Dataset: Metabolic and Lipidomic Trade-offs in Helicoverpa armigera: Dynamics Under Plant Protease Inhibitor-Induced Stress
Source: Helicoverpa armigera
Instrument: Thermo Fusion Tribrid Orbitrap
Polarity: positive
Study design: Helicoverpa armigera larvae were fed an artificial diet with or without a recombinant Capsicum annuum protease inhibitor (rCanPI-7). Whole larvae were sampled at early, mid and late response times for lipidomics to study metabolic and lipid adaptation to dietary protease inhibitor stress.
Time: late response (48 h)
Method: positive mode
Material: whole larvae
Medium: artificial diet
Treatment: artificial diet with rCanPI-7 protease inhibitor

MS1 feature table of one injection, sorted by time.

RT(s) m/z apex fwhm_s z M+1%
128 844.528 2.5e5 28 1 52
128 523.242 2.0e5 5 - -
128 315.343 1.2e5 9 - -
128 499.283 1.1e5 7 - -
128 798.521 9.2e4 7 - -
130 325.235 9.9e5 22 - -
130 544.336 6.0e5 13 - -
130 307.225 5.5e5 23 - -
132 1038.653 6.2e5 7 - -
132 1001.652 6.2e5 10 - -
132 1037.649 5.5e5 12 - -
133 520.277 1.1e6 7 - -
133 1052.154 1.0e6 9 - -
133 995.603 6.6e5 7 - -
133 604.288 5.4e5 22 - -
135 1118.644 5.1e5 14 1 65
135 971.602 3.4e5 15 - -
138 478.315 7.7e5 17 - -
138 520.281 6.1e5 17 - -
138 520.262 5.5e5 12 - -
140 520.287 9.6e5 14 - -
140 520.405 6.3e5 15 - -
140 520.417 6.2e5 12 - -
140 1076.597 4.8e5 10 - -
142 520.392 6.6e5 22 - -
142 520.230 4.1e5 22 - -
143 1043.624 6.3e5 10 - -
143 570.352 3.3e5 17 - -
145 339.287 1.2e6 33 1 29
147 371.288 7.9e5 12 - -
147 1006.624 7.2e5 23 - -
147 409.317 4.7e5 10 - -
149 392.277 5.7e5 14 1 25
149 263.235 2.9e5 30 - -
149 908.567 2.6e5 16 - -
149 302.303 2.1e5 12 - -
150 928.633 1.0e6 15 1 50
150 964.577 4.9e5 19 1 55
150 409.319 4.6e5 10 - -
150 1030.130 2.3e5 10 - -
152 391.292 2.5e5 10 - -
152 412.312 2.1e5 9 - -
152 498.280 1.2e5 16 - -
154 1027.666 3.7e5 10 - -
154 520.255 1.8e5 14 - -
154 366.334 1.1e5 14 - -
155 447.259 4.7e5 21 - -
155 839.581 4.7e5 12 1 57
155 466.289 3.7e5 10 - -
155 1007.627 3.2e5 23 - -
155 978.558 2.5e5 21 - -
155 999.078 2.0e5 14 - -
155 703.402 1.7e5 14 - -
155 1052.616 1.6e5 18 - -
155 342.261 1.4e5 10 - -
155 909.571 1.3e5 12 - -
155 418.386 9.3e4 12 - -
157 1040.623 4.0e5 12 2 148
157 511.300 3.4e5 14 - -
157 1006.129 1.5e5 11 - -
157 1062.150 1.5e5 12 - -
157 475.279 1.3e5 9 - -
157 479.314 1.3e5 18 - -
157 291.230 1.3e5 14 - -
159 1020.101 3.6e5 26 - -
159 520.273 2.5e5 11 - -
159 521.298 1.9e5 11 - -
159 972.596 1.7e5 18 - -
159 803.488 9.7e4 11 - -
161 355.282 9.4e5 20 1 23
161 977.554 4.9e5 33 - -
161 801.982 4.8e5 18 2 88
161 438.339 1.9e5 7 - -
161 330.314 7.4e4 11 - -
162 840.567 7.4e5 14 1 53
162 914.604 3.5e5 14 1 64
162 1042.084 2.0e5 11 2 148
162 373.292 2.0e5 19 - -
162 1166.774 1.4e5 12 - -
162 568.333 1.3e5 18 - -
162 999.536 1.2e5 14 - -
162 634.449 9.2e4 14 - -
164 307.225 7.7e5 18 1 19
164 1041.583 6.2e5 14 1 48
164 610.305 4.3e5 20 - -
164 275.199 2.4e5 14 - -
164 1051.616 2.0e5 16 2 130
164 1028.606 2.0e5 14 1 77
164 856.563 8.8e4 11 - -
164 502.277 7.8e4 9 - -
164 1129.634 6.7e4 14 - -
164 453.267 6.3e4 13 - -
164 279.645 6.0e4 9 - -
164 419.285 4.9e4 11 - -
164 390.319 4.8e4 9 - -
164 353.350 4.6e4 11 - -
166 1058.645 5.0e5 13 1 61
166 397.303 2.5e5 14 1 32
166 411.248 1.6e5 14 - -
166 791.951 1.2e5 9 2 59
166 394.314 9.5e4 14 - -
166 377.287 9.0e4 9 - -
166 777.951 5.5e4 9 - -
168 534.360 6.4e5 13 1 27
168 522.253 3.1e5 23 - -
168 678.292 1.2e5 9 - -
168 525.250 8.9e4 9 - -
168 516.237 7.5e4 9 - -
168 1021.518 7.4e4 9 - -
168 299.256 5.3e4 23 - -
170 532.352 1.0e6 14 1 30
170 395.274 7.1e5 14 1 21
170 539.316 6.5e5 11 1 35
170 509.276 3.2e5 14 - -
170 379.245 2.7e5 14 - -
170 506.417 2.7e5 13 1 39
170 530.317 2.1e5 23 - -
170 499.323 1.9e5 14 1 25
170 555.289 1.8e5 13 - -
170 531.332 1.8e5 13 - -
170 590.241 1.3e5 11 - -
170 611.309 1.3e5 21 - -
170 319.222 1.2e5 9 - -
170 523.241 8.4e4 11 - -
171 279.230 6.3e5 20 1 21
171 297.240 4.3e5 18 1 24
171 353.264 2.7e5 13 - -
171 326.376 2.5e5 13 1 28
171 860.534 2.3e5 9 1 56
171 341.204 8.8e4 18 - -
171 316.282 8.1e4 23 - -
171 307.309 7.1e4 14 - -
171 621.297 6.0e4 11 - -
171 784.580 5.2e4 14 - -
173 328.282 5.3e5 14 1 20
173 789.983 2.7e5 14 2 71
173 890.604 1.3e5 7 1 55
173 281.245 7.7e4 14 - -
173 336.308 4.5e4 20 - -
175 284.329 3.5e5 16 1 21
175 300.324 3.0e5 11 - -
175 836.534 2.2e5 16 1 58
175 1034.645 1.7e5 16 1 70
175 680.476 1.7e5 23 1 37
175 496.415 1.5e5 11 - -
175 446.117 1.4e5 39 - -
175 374.256 1.3e5 14 - -
175 502.370 1.2e5 16 - -
175 1054.626 1.2e5 23 - -
175 287.220 1.1e5 25 - -
175 848.593 1.1e5 13 - -
175 526.428 1.0e5 18 - -
175 556.334 9.5e4 13 - -
175 779.951 9.0e4 11 - -
175 1038.149 8.3e4 13 - -
175 949.597 7.2e4 18 - -
175 261.219 6.2e4 23 - -
177 478.326 1.1e6 14 - -
177 995.601 7.8e5 13 1 52
177 777.983 6.6e5 13 2 87
177 497.318 5.4e5 13 - -
177 534.351 4.5e5 13 1 41
177 313.272 3.1e5 22 1 20
177 825.664 2.6e5 9 1 56
177 493.074 2.5e5 18 - -
177 926.616 2.2e5 18 1 91
177 811.977 1.7e5 9 2 82
177 982.624 1.5e5 13 - -
177 1028.117 1.4e5 14 2 90
177 458.345 1.0e5 18 - -
177 327.335 8.7e4 14 - -
177 1007.597 8.7e4 13 - -
177 830.526 8.1e4 11 - -
177 664.453 8.0e4 22 - -
177 805.638 7.7e4 13 - -
177 283.225 5.6e4 29 - -
177 269.209 5.0e4 27 - -
179 400.376 8.0e5 23 1 30
179 765.983 7.6e5 13 2 88
179 496.296 3.9e5 9 - -
179 497.361 3.7e5 16 - -
179 496.370 3.4e5 14 - -
179 496.383 3.2e5 9 - -
179 1017.583 3.2e5 14 1 77
179 781.638 2.3e5 13 1 45
179 1014.149 2.3e5 9 1 70
179 1029.623 2.1e5 9 1 44
179 949.620 1.8e5 11 - -
179 1015.614 1.7e5 9 2 106
179 1005.125 1.7e5 9 - -
179 518.821 1.1e5 14 - -
179 305.266 1.1e5 43 - -
179 971.600 1.1e5 9 - -
179 799.977 1.1e5 14 - -
179 767.951 1.1e5 11 - -
179 651.442 9.6e4 14 - -
179 925.090 9.5e4 9 2 104
179 875.679 9.1e4 11 - -
179 1106.638 6.8e4 11 - -
179 272.256 6.2e4 22 - -
